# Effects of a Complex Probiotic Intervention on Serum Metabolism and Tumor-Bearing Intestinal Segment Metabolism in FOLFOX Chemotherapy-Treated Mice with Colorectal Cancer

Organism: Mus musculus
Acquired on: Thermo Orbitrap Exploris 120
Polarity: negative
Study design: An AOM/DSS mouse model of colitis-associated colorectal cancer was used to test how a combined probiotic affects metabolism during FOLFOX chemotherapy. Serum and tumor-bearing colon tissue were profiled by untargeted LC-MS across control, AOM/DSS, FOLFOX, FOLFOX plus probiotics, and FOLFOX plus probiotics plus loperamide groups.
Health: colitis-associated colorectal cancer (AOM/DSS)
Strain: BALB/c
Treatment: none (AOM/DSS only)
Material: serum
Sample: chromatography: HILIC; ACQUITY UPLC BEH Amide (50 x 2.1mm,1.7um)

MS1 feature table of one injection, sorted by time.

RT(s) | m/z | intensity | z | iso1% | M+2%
92 | 933.005 | 1.1e5 | - | - | -
93 | 1079.013 | 2.9e5 | - | - | -
93 | 929.759 | 2.2e5 | - | - | -
93 | 946.672 | 1.6e5 | - | - | -
93 | 1063.265 | 1.6e5 | - | - | -
93 | 903.588 | 1.3e5 | - | - | -
93 | 1034.013 | 1.1e5 | - | - | -
93 | 1156.520 | 1.0e5 | - | - | -
94 | 944.508 | 8.6e5 | - | - | -
94 | 943.510 | 7.2e5 | - | - | -
94 | 94.183 | 3.8e5 | - | - | -
94 | 784.001 | 2.9e5 | - | - | -
94 | 1018.673 | 2.8e5 | - | - | -
94 | 943.758 | 2.6e5 | - | - | -
94 | 916.509 | 2.2e5 | - | - | -
94 | 906.603 | 2.0e5 | - | - | -
94 | 923.573 | 1.7e5 | - | - | -
94 | 798.659 | 1.4e5 | - | - | -
94 | 838.252 | 1.3e5 | - | - | -
94 | 731.330 | 1.2e5 | - | - | -
94 | 1145.014 | 8.7e4 | - | - | -
94 | 1035.011 | 3.3e5 | - | - | -
94 | 305.053 | 2.7e5 | - | - | -
94 | 907.601 | 2.4e5 | 1 | 52 | -
94 | 94.294 | 1.9e5 | - | - | -
94 | 836.631 | 1.8e5 | 1 | 62 | -
94 | 1013.009 | 1.4e5 | - | - | -
94 | 922.577 | 1.3e5 | - | - | -
94 | 553.989 | 1.0e5 | - | - | -
94 | 1093.266 | 9.9e4 | - | - | -
94 | 94.405 | 8.5e4 | - | - | -
95 | 739.551 | 9.8e5 | 1 | 43 | -
95 | 1077.016 | 2.9e5 | - | - | -
95 | 905.255 | 1.9e5 | - | - | -
95 | 1170.270 | 1.8e5 | 2 | 102 | -
95 | 1106.513 | 1.7e5 | - | - | -
95 | 1144.266 | 1.7e5 | - | - | -
95 | 903.258 | 1.5e5 | - | - | -
95 | 93.959 | 1.3e5 | - | - | -
95 | 1026.007 | 1.1e5 | - | - | -
